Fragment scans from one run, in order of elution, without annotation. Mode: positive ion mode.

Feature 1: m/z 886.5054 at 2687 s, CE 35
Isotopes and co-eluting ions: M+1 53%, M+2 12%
608.4661; 100
591.5234; 33
590.6304; 17
563.3694; 14
716.4438; 9
580.4896; 9
868.4413; 6
495.4209; 6
492.2200; 5
395.2712; 5
497.2862; 4
382.3510; 3
755.4355; 3
573.6185; 3
705.3844; 2
450.2850; 2

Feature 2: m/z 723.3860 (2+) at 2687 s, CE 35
851.4750; 100
577.3869; 22
852.4857; 16
549.2359; 15
595.3550; 12
1132.5538; 5
395.0529; 5
532.1425; 5
436.1567; 5
704.3329; 4
464.2162; 4
482.1029; 4
567.4547; 3
623.3964; 3
640.3577; 3
1245.7281; 3
705.3334; 3
550.2857; 3

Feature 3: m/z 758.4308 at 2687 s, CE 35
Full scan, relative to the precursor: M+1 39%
627.2905; 100
498.2642; 78
480.2701; 62
609.2618; 55
740.3500; 49
381.2310; 23
399.1907; 17
470.2990; 16
452.1721; 14
599.3953; 13
722.2657; 11
473.4152; 9
385.2540; 8
510.1884; 7
514.1669; 7
528.1449; 7
712.4390; 7
353.1191; 6

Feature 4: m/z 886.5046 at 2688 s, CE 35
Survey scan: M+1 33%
608.4275; 100
591.4836; 29
563.3221; 17
590.4566; 13
580.3738; 10
716.3957; 9
495.4101; 9
395.2328; 5
450.3459; 4
705.4127; 4
868.5945; 4
382.3534; 3
438.3326; 3
573.5110; 3
492.1418; 2
478.3781; 2
325.2287; 2
480.3737; 2

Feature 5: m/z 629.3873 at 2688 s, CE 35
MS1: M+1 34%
383.2684; 100
498.1705; 66
355.1946; 59
611.3978; 37
284.1013; 21
403.3318; 19
247.1079; 17
227.0907; 13
270.0175; 10
385.2543; 10
593.3864; 9
583.4075; 8
346.1533; 7
480.1943; 6
272.2969; 6
610.3503; 6
510.2347; 6
516.1872; 5

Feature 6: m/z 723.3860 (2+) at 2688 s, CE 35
851.4699; 100
595.3089; 17
549.2980; 17
577.4213; 16
852.4933; 14
623.4203; 6
567.4056; 5
532.1981; 5
1132.5735; 4
704.4552; 4
395.2212; 4
464.2551; 4
705.4037; 4
550.1768; 4
367.3177; 4
1245.6906; 3
482.4092; 3
541.2681; 3

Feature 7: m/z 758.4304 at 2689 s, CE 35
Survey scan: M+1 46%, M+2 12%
627.3760; 100
381.3004; 61
498.4592; 60
480.3453; 43
693.4929; 40
645.4880; 39
740.2621; 38
725.9982; 28
451.2575; 23
591.3701; 22
530.3193; 21
636.6347; 21
577.3599; 19
599.2014; 19
704.8580; 18
580.5032; 18
722.4759; 17
507.2832; 16

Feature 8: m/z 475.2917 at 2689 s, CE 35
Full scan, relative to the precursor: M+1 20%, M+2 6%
360.1710; 100
247.0811; 31
315.2820; 27
350.3212; 15
358.3851; 13
456.7695; 13
447.4713; 10
466.9794; 9
245.0848; 8
419.2063; 8
411.1376; 7
271.2114; 7
263.0281; 7
429.5107; 4
283.3043; 4
345.1772; 4
215.1068; 3
229.2310; 3

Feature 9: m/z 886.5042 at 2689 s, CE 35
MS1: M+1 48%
608.3928; 100
591.3705; 43
395.2163; 14
563.4951; 11
495.3846; 9
590.4134; 9
716.5206; 8
492.2033; 7
580.4185; 7
705.3909; 6
868.5135; 5
480.3210; 4
355.1634; 4
325.2974; 3
478.3050; 3
382.0161; 3
450.2404; 3
755.2964; 3

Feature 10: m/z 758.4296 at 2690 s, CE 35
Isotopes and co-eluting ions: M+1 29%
740.2755; 100
627.4195; 94
498.3221; 61
611.3829; 50
736.1384; 47
645.5159; 38
743.2156; 37
381.1581; 34
693.0118; 28
452.3132; 27
683.5511; 26
500.2195; 25
480.1501; 25
712.6324; 24
738.0513; 23
722.0341; 23
609.0678; 23
356.2413; 22

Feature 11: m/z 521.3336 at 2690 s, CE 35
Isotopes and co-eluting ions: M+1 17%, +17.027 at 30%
295.2664; 100
340.1046; 62
227.1055; 37
277.2618; 13
503.1605; 13
356.1545; 10
199.1335; 7
355.1854; 6
502.2949; 4
390.1647; 4
406.2262; 3
329.0677; 3
261.1674; 3
511.6511; 3
512.4450; 3
243.0893; 2
475.2648; 2
408.1727; 2

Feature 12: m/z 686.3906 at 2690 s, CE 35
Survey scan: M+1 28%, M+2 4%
328.2168; 100
555.2435; 48
359.1190; 40
427.3273; 25
329.2790; 19
668.4086; 16
556.3630; 15
669.3961; 13
260.1335; 12
428.3635; 8
196.9933; 7
360.2234; 6
538.1380; 4
403.1616; 4
456.2983; 4
651.0844; 3
342.2554; 2
670.3765; 2

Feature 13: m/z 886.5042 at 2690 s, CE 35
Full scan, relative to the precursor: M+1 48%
608.3958; 100
609.4271; 54
591.3542; 39
592.4144; 18
563.2936; 16
590.4057; 9
716.4047; 8
564.4401; 8
580.3928; 6
717.4582; 5
495.2761; 4
382.2191; 4
450.3115; 4
395.0557; 4
581.4901; 4
492.1686; 4
478.3298; 4
480.3074; 3

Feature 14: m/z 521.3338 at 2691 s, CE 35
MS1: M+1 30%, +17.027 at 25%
295.1444; 100
340.1427; 61
227.0200; 44
503.4435; 13
355.1512; 9
277.2418; 8
356.2173; 7
502.5192; 7
294.2537; 7
199.0353; 5
475.2568; 4
243.0163; 4
374.1127; 4
390.2928; 4
242.0974; 4
511.8183; 3
261.2205; 2
389.2175; 2

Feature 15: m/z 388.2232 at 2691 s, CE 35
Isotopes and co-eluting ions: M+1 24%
156.1571; 100
370.2677; 19
342.1312; 9
344.2574; 6
211.1367; 4

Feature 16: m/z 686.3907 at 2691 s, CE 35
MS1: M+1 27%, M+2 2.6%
328.2217; 100
359.1280; 47
555.3337; 45
427.3110; 31
329.2634; 20
668.4190; 20
556.3141; 19
669.4175; 14
260.1081; 10
360.1071; 8
428.3201; 7
403.3528; 6
197.0660; 6
456.1475; 4
643.2547; 3
538.3287; 3
243.1390; 2
439.1562; 2

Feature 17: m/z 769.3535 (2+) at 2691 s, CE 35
710.9038; 100
751.5596; 48
1054.2959; 39
750.4404; 39
1349.5680; 31
675.3385; 30
557.3610; 29
374.2460; 28
914.7735; 27
809.0051; 27
1250.4318; 18
701.7964; 18
527.4329; 14
637.3428; 13
725.7484; 13
586.3923; 12
638.3598; 12
653.3015; 11

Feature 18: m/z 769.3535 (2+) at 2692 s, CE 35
557.4072; 100
638.4849; 94
585.0525; 83
913.4838; 81
300.2738; 77
737.4283; 69
742.3076; 69
587.4726; 53
350.3441; 49
398.6105; 47
525.4874; 47
650.2962; 47
656.5395; 46
633.1452; 46
751.5922; 43
567.3145; 42
553.5361; 39
487.2469; 37

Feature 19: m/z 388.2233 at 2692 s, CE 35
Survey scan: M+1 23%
156.0503; 100
370.2597; 21
342.1253; 9
344.2382; 5
211.1521; 4
303.1517; 3
205.0013; 2
188.1444; 2

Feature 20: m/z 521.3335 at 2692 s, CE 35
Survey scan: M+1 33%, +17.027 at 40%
295.1324; 100
340.1685; 66
227.0150; 45
503.2334; 12
356.1573; 9
277.1598; 9
390.1880; 8
355.1960; 7
502.4567; 7
199.0710; 6
242.1152; 5
294.2453; 4
475.4013; 4
261.2095; 4
243.0850; 3
182.0927; 3
408.3254; 2
374.2906; 2

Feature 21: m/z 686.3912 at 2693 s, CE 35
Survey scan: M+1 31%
328.1974; 100
555.3143; 44
359.1357; 39
427.2810; 22
668.3967; 18
329.3109; 16
669.4539; 13
260.0691; 12
556.2922; 12
403.3046; 11
360.2181; 7
428.4200; 6
197.0002; 4
538.4213; 3
651.3775; 3
456.2097; 3
404.2668; 2
650.3137; 2

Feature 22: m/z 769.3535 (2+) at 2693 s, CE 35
615.5789; 100
751.5080; 89
491.3942; 82
369.3031; 81
849.6939; 47
527.2325; 45
846.5887; 43
725.5850; 39
666.8553; 39
784.8862; 37
522.5365; 33
567.5943; 33
642.3887; 32
627.6287; 32
931.2902; 31
712.1534; 31
611.4957; 31
622.6399; 30

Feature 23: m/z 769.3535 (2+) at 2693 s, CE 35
751.5571; 100
557.4373; 86
710.8592; 85
528.2338; 56
701.8583; 49
525.2274; 47
893.2521; 46
868.4966; 45
717.1347; 45
638.5214; 40
758.7222; 34
889.1347; 33
1054.5640; 32
622.8986; 31
541.4017; 30
675.2419; 29
738.9876; 28
536.4400; 28

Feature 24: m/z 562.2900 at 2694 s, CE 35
300.1933; 100
544.2484; 48
431.3701; 26
430.7532; 10
413.1598; 9
526.3109; 9
447.2780; 6
169.0509; 5
392.3074; 4
552.6177; 3
446.3022; 3
360.0422; 3
342.1194; 3
553.3148; 3
263.1891; 2

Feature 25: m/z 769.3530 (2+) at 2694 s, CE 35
710.7841; 100
1054.2181; 72
675.3535; 57
1349.5040; 54
751.4725; 43
702.0479; 39
557.4446; 36
666.2665; 30
1250.5802; 26
752.6683; 17
808.3984; 16
620.6572; 16
484.3170; 15
709.5526; 14
638.3954; 14
711.5966; 12
919.9810; 11
374.1897; 11

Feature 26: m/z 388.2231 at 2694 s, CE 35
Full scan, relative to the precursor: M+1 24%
156.0525; 100
370.2593; 14
342.2598; 5
211.0944; 4
205.1605; 3
138.1754; 2

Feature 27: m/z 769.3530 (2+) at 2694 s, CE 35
751.4919; 100
638.5041; 54
654.6528; 43
567.2418; 33
677.1690; 29
596.6135; 28
620.5605; 26
470.4149; 26
747.6782; 25
370.4095; 23
500.4843; 23
726.6595; 22
610.2567; 22
465.4863; 22
961.7834; 21
592.7739; 20
507.5164; 20
640.5876; 20

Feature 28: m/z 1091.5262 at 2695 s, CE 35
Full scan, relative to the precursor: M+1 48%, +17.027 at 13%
905.3785; 100
887.3533; 88
774.2983; 41
792.3483; 17
675.2772; 14
689.4261; 10
756.2629; 10
877.3882; 6
528.1268; 6
869.3792; 6
859.3546; 6
1073.5295; 5
576.2361; 4
770.3190; 4
657.1351; 4
788.5463; 3
870.4030; 3
687.4061; 3

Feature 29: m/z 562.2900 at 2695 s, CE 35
300.2012; 100
544.1962; 48
431.0475; 42
447.2641; 7
526.1974; 7
392.2348; 6
413.1276; 6
360.0992; 5
446.3386; 5
553.3298; 4
168.9929; 4
342.1346; 4
414.1732; 4
403.1658; 3
525.0955; 3
516.4148; 3
203.0984; 2
552.3517; 2

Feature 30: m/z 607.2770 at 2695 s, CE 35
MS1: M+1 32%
589.3037; 100
441.1049; 47
588.5703; 45
394.2292; 23
312.1367; 10
277.1249; 10
442.2508; 10
295.1044; 7
476.3274; 5
413.1732; 5
328.6878; 5
329.3334; 5
229.1823; 5
598.0762; 4
313.0787; 3
570.8019; 3
330.2249; 3
489.3806; 3

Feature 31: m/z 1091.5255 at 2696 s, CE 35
905.3680; 100
887.3376; 85
774.2403; 41
675.3258; 17
792.3524; 13
689.3011; 11
869.4116; 9
756.2402; 8
859.3540; 8
657.2928; 6
576.0682; 5
788.4034; 5
693.3104; 4
528.2732; 4
1072.4299; 4
671.3353; 4
459.0545; 4
877.4036; 3

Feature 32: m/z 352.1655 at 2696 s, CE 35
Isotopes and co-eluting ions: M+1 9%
335.2303; 100
334.1928; 12
323.2009; 4
272.0913; 4
192.0870; 2

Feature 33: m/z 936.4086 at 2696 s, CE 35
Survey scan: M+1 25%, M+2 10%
918.4454; 100
644.3391; 75
651.3224; 63
708.2675; 53
690.3045; 46
633.3115; 24
623.3356; 19
900.4575; 17
587.3431; 16
470.3131; 14
680.2654; 10
472.2415; 10
605.3833; 9
606.3113; 9
576.3669; 8
804.3874; 8
672.2889; 8
527.4614; 7

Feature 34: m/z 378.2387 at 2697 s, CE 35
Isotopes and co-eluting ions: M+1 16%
246.9951; 100
219.1620; 12

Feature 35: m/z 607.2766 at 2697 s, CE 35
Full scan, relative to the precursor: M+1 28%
441.1944; 100
589.2870; 61
588.3058; 40
394.2347; 24
277.1786; 20
295.0197; 16
229.0665; 16
328.3710; 12
442.3237; 11
413.2295; 11
475.1899; 11
597.6765; 10
329.2809; 10
213.0964; 9
312.1904; 9
425.2708; 8
278.1718; 7
474.3632; 7

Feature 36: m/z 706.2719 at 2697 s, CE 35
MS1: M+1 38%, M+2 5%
541.2253; 100
513.2518; 49
688.2915; 40
495.2095; 32
394.1476; 30
542.2315; 26
689.3255; 22
378.2106; 19
523.1287; 17
496.2580; 15
514.3885; 13
311.0969; 9
395.2066; 9
525.2266; 6
543.1740; 6
660.3773; 5
313.1690; 5
559.3127; 4

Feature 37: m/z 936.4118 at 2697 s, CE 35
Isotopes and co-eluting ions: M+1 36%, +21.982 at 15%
918.5897; 100
651.2728; 87
644.3703; 80
690.2930; 50
708.4573; 50
633.1992; 36
900.4223; 23
470.2966; 21
917.8814; 20
680.2063; 16
472.2789; 15
605.2425; 15
527.2457; 14
623.4576; 12
805.5312; 11
707.7529; 11
804.6409; 11
793.3026; 10

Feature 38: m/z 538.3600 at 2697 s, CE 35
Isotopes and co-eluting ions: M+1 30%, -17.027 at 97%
407.3105; 100
320.2062; 39
308.2792; 33
379.2980; 32
441.4548; 16
520.3612; 14
425.4225; 13
310.2167; 10
211.0088; 9
440.7859; 8
492.5275; 6
295.0922; 6
529.3304; 4
354.1483; 4
267.1417; 3
373.0916; 3
213.1644; 3
195.1526; 3

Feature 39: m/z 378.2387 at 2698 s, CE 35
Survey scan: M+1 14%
247.0826; 100
219.1511; 12
360.1466; 2

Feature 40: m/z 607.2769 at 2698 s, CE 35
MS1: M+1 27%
589.2844; 100
441.2605; 30
588.5484; 28
394.0981; 15
442.2701; 9
413.2328; 6
229.0575; 5
476.3500; 5
277.1168; 5
295.2649; 5
329.3223; 4
342.2034; 4
312.2200; 4
560.3345; 3
212.9547; 3
474.7220; 3
571.3254; 3
491.2732; 3

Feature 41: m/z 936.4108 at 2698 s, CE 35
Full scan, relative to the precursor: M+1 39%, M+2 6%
918.4440; 100
644.3100; 75
651.3769; 74
690.3476; 58
633.3995; 38
708.3725; 33
623.1971; 26
470.2368; 23
672.2903; 19
605.0251; 17
587.2877; 15
472.5096; 14
527.2604; 11
787.4463; 11
900.4590; 11
823.2374; 10
917.6085; 9
645.2231; 9

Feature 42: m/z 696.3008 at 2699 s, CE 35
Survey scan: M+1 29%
490.2314; 100
472.2033; 64
529.3248; 59
678.2836; 37
462.4803; 33
354.1030; 30
660.2928; 28
547.2880; 25
343.2427; 25
325.0715; 24
444.2377; 18
501.2802; 17
677.3129; 15
315.2247; 14
445.2000; 11
606.1567; 11
342.2242; 11
519.2908; 11

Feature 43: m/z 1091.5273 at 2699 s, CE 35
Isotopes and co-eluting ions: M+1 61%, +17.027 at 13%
887.4530; 100
905.3701; 97
774.3279; 45
675.3141; 14
792.4529; 12
689.4051; 12
756.3600; 9
788.3346; 9
1002.9100; 7
527.7286; 7
859.4270; 7
877.1371; 7
657.3094; 7
560.3015; 7
1073.6174; 7
772.4448; 7
686.8577; 6
645.4206; 5

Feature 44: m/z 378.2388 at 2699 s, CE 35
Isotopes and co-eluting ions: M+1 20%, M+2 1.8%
247.0139; 100
219.1518; 12
360.1572; 3

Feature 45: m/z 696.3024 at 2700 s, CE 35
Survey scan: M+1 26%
490.2744; 100
529.2802; 78
472.3231; 56
462.3552; 55
547.2873; 43
354.0748; 37
678.4319; 37
660.3480; 25
444.3277; 23
677.4781; 22
501.2939; 20
343.1940; 20
325.0353; 19
297.2177; 17
489.5778; 17
315.1787; 15
519.3289; 11
320.0917; 8

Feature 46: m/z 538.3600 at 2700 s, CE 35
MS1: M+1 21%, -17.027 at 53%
407.3690; 100
379.3644; 29
308.1330; 29
441.1976; 29
320.2239; 26
425.4185; 21
520.2964; 18
310.1192; 8
295.2072; 6
354.2937; 5
211.0849; 5
267.0656; 4
389.1206; 3
492.3961; 3
213.1075; 3
373.3625; 3
332.3235; 2
442.0436; 2

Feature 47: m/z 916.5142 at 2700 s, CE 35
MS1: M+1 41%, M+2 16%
704.4094; 100
799.5050; 14
898.2658; 8
700.5497; 8
899.5451; 6
715.9255; 3
781.4196; 3
815.9503; 2

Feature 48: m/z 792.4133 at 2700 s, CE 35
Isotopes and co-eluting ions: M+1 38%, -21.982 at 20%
580.4216; 100
676.4573; 94
466.4498; 41
774.5050; 39
645.5256; 36
661.5120; 27
643.8259; 24
579.6678; 23
773.8911; 23
467.4156; 21
433.2761; 20
332.2196; 14
471.3564; 14
532.2855; 14
677.4256; 13
415.1903; 13
546.2390; 12
361.4055; 12

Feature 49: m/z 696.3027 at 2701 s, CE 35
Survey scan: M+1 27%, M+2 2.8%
490.1796; 100
529.2264; 61
472.1907; 45
462.2742; 42
354.1602; 33
660.3583; 28
547.3695; 26
678.4182; 24
325.1584; 19
343.0439; 19
444.2508; 19
501.2391; 13
315.3486; 11
297.1630; 10
546.6191; 9
519.4092; 8
445.3761; 7
320.2175; 6

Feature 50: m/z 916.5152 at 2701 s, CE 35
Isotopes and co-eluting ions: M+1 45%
704.3609; 100
799.5078; 12
898.5286; 6
700.2951; 3
587.2094; 2

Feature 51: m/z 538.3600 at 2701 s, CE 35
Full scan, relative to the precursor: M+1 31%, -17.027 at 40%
407.3002; 100
308.1419; 34
379.3842; 27
425.3263; 19
320.2192; 18
520.3148; 15
441.4356; 14
354.2347; 11
440.7737; 11
211.0932; 9
492.5464; 5
295.1279; 5
442.2561; 4
310.2433; 4
529.0582; 4
332.2518; 3
287.0214; 3
439.1528; 3

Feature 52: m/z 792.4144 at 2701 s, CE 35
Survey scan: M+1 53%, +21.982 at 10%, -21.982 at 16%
580.4484; 100
676.4218; 93
774.4351; 72
466.4115; 58
579.4667; 51
661.2620; 49
643.4082; 30
756.3627; 21
433.2836; 20
351.1221; 15
675.3702; 12
633.3553; 12
677.4937; 12
514.3315; 12
562.2957; 10
449.0717; 8
415.1680; 7
657.3682; 7

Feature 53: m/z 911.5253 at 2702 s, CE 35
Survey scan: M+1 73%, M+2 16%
629.4749; 100
893.3817; 100
730.3542; 83
876.3782; 57
723.4858; 50
854.6375; 48
831.1944; 47
828.3209; 44
708.6624; 36
895.6701; 32
350.9791; 28
563.4237; 27
392.0386; 26
280.1521; 23
566.2947; 23
746.7795; 23
863.4709; 20
684.7781; 19

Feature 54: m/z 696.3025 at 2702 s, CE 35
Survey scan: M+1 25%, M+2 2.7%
490.2271; 100
529.2477; 54
462.3069; 43
472.2171; 40
547.2452; 28
678.3040; 27
354.1558; 26
491.2836; 22
660.2909; 21
444.2965; 21
325.0471; 18
343.1506; 18
315.1856; 16
530.2836; 15
501.3103; 15
519.2852; 11
679.4040; 10
473.1879; 10

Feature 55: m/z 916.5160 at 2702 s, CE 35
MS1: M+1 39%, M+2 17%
704.3950; 100
799.5447; 15
898.3591; 4
687.5168; 2
700.4400; 2

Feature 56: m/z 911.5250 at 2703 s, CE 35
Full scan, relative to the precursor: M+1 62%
629.4584; 100
633.2600; 26
351.3054; 17
893.4126; 14
835.5021; 10
842.8228; 10
563.2289; 8
729.4049; 8
768.8488; 7
749.5899; 7
840.7134; 7
683.4600; 7
678.4518; 6
746.2571; 6
852.3774; 6
787.4338; 6
842.1733; 5
847.8871; 5

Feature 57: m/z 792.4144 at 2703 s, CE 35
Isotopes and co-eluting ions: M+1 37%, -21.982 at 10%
466.4383; 100
774.4715; 88
676.5324; 86
661.4227; 66
579.4979; 56
769.1504; 47
668.9906; 34
580.3796; 32
643.2374; 30
577.4200; 22
775.4349; 22
754.7797; 21
323.3255; 20
563.4846; 17
730.2335; 16
726.1594; 16
677.3920; 15
399.4286; 14

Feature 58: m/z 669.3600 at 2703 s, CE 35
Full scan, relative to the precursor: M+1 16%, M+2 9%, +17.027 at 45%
652.3022; 100
651.3771; 55
443.2427; 51
504.2847; 40
462.2467; 32
463.2681; 28
624.4716; 24
502.3266; 20
278.1644; 19
633.3712; 18
520.3362; 17
637.2292; 16
650.4024; 15
426.2997; 15
501.3701; 15
354.1632; 15
435.3301; 14
434.3738; 14

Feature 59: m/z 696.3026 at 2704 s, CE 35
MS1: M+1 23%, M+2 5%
490.2454; 100
529.2776; 57
462.2778; 38
472.2064; 38
354.1505; 30
547.2767; 28
678.3024; 26
660.2697; 22
343.1707; 20
491.2375; 20
444.2502; 18
501.2989; 15
325.1156; 15
530.2457; 15
315.2725; 15
297.1624; 12
473.1812; 12
463.3168; 11

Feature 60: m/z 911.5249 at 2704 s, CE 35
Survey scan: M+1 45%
629.3753; 100
633.1896; 24
893.0181; 14
351.1354; 13
893.8052; 9
902.6713; 8
745.0359; 7
819.2365; 6
515.6189; 5
868.1109; 5
575.1657; 5
779.7892; 5
788.0144; 5
888.9425; 5
444.9915; 4
894.6058; 4
840.7684; 4
796.6237; 4

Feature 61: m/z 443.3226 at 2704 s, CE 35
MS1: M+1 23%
231.1731; 100
425.3223; 88
325.9737; 80
312.0489; 77
227.0363; 51
311.3842; 44
433.9735; 42
386.3539; 35
212.8786; 34
320.2320; 30
347.9014; 25
431.3711; 23
411.4550; 23
280.2964; 22
437.8488; 18
324.0557; 18
340.4144; 17
343.7442; 17

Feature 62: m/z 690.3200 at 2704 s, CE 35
625.0237; 100
681.6107; 62
616.2126; 23
567.6156; 17
667.3821; 15
634.1254; 14
558.2698; 13
676.4068; 13
559.3418; 11
667.9965; 11
672.2825; 8
658.7579; 7
668.6147; 7
673.0852; 6
652.5257; 6
626.1515; 6
639.0934; 6
617.0444; 5

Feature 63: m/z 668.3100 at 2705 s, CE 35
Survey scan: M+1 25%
635.3527; 100
510.2816; 43
462.2791; 40
636.4444; 35
501.3333; 32
650.4000; 27
369.1867; 24
519.3387; 22
444.3336; 20
632.3649; 19
482.2296; 18
354.2261; 17
434.3364; 15
511.3130; 13
649.5219; 13
483.2908; 11
631.3209; 11
315.1999; 10

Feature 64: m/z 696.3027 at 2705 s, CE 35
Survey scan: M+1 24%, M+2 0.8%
490.2503; 100
529.2708; 54
472.2551; 43
462.3278; 42
547.2682; 30
354.1642; 29
678.3587; 29
444.2977; 21
660.3610; 20
343.2029; 19
315.1651; 17
491.3469; 16
325.0983; 14
501.2644; 14
297.2371; 13
530.2631; 12
473.2993; 10
445.2795; 10

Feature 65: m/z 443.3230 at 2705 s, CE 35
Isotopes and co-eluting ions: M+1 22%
312.0495; 100
231.1193; 61
425.3185; 46
213.1797; 42
217.0655; 22
311.0078; 21
397.0804; 20
433.8848; 20
415.1180; 17
435.8259; 17
227.2646; 17
267.0397; 16
407.1732; 13
233.0202; 12
399.2209; 10
341.2114; 10
361.0284; 9
381.2178; 9

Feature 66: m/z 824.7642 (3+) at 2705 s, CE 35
697.4970; 100
1948.5790; 72
1079.4674; 57
641.0709; 40
698.1190; 22
1080.5739; 20
1923.9762; 18
872.8043; 14
1980.9860; 12
1845.1947; 12
1862.6067; 10
806.4198; 9
1995.9327; 7
1968.7689; 7
764.7180; 6
1192.7194; 5
578.3632; 5
1096.1975; 5

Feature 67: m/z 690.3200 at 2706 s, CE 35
625.0057; 100
681.6039; 62
667.7037; 26
616.4959; 18
676.5968; 18
673.0991; 15
558.4429; 15
567.4394; 13
633.9385; 13
626.4220; 10
615.8475; 9
672.4395; 7
559.5512; 6
617.5015; 5
635.1623; 5
643.8458; 5
639.0291; 4
588.6220; 4

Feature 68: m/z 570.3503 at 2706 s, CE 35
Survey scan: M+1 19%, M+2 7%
354.2131; 100
255.1348; 32
217.0918; 13
552.3099; 7
227.1306; 7
455.2686; 6
316.2872; 5
326.1544; 3
560.7028; 3
551.4013; 3
494.3113; 3
336.2016; 3
525.9577; 2
439.4435; 2

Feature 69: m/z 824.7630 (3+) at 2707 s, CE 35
697.4488; 100
1889.0754; 57
1079.5942; 46
698.0793; 43
641.1454; 29
872.7120; 25
1880.6705; 20
1962.1165; 20
1095.8348; 18
1080.6906; 17
1940.6145; 14
1997.9987; 12
1192.5662; 8
764.6050; 8
1966.6672; 7
1801.0155; 6
729.4737; 5
1954.6825; 5

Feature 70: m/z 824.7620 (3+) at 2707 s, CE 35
697.4688; 100
698.0804; 58
1079.5566; 50
641.1750; 48
1080.5613; 23
1967.7034; 19
873.2781; 13
764.7485; 12
1969.3527; 11
1984.3156; 10
1192.5366; 10
1095.6033; 9
872.4997; 9
1096.3677; 8
1947.5787; 7
1909.1697; 5
1953.0476; 5
1193.5718; 5

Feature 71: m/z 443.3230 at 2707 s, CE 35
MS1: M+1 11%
311.9685; 100
231.1017; 49
326.1359; 21
213.1794; 20
425.2398; 20
267.2176; 13
198.9193; 6
386.9557; 6
357.2535; 5
217.1365; 5
397.3537; 4
227.2248; 4
338.7721; 4
276.8069; 3
419.8078; 3
284.1737; 2
269.1600; 2
279.9326; 2

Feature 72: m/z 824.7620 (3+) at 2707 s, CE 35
1989.8868; 100
1913.2927; 92
1986.3293; 63
1957.2667; 62
1998.1581; 43
1964.0687; 40
1938.5377; 27
1898.2672; 20
1985.6176; 19
1949.2777; 16
697.4788; 14
1976.3033; 12
1735.3270; 11
1977.9955; 9
1981.7889; 9
1987.2074; 8
1079.5571; 7
640.9556; 5

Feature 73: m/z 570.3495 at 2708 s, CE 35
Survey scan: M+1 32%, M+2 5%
354.1973; 100
255.1321; 33
217.1149; 9
455.2170; 8
552.4250; 6
227.1375; 5
316.2186; 5
336.2192; 3
560.8105; 3
525.6285; 3
551.4984; 2
439.3534; 2

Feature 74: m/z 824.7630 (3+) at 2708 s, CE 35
697.6149; 100
1079.5195; 38
1937.0687; 33
641.1246; 29
1971.6067; 24
1949.1715; 21
1080.5388; 14
872.5702; 13
1962.5575; 12
1955.4548; 9
1192.5945; 7
1095.6240; 6
764.5675; 6
1974.1178; 6
873.2126; 5
1975.1272; 5
1885.7195; 4
1096.2429; 4

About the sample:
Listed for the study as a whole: food metagenome, blank sample
MS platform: LTQ-FT (Thermo Fisher Scientific)
Sample: food: Natto; organism: food metagenome
Dataset: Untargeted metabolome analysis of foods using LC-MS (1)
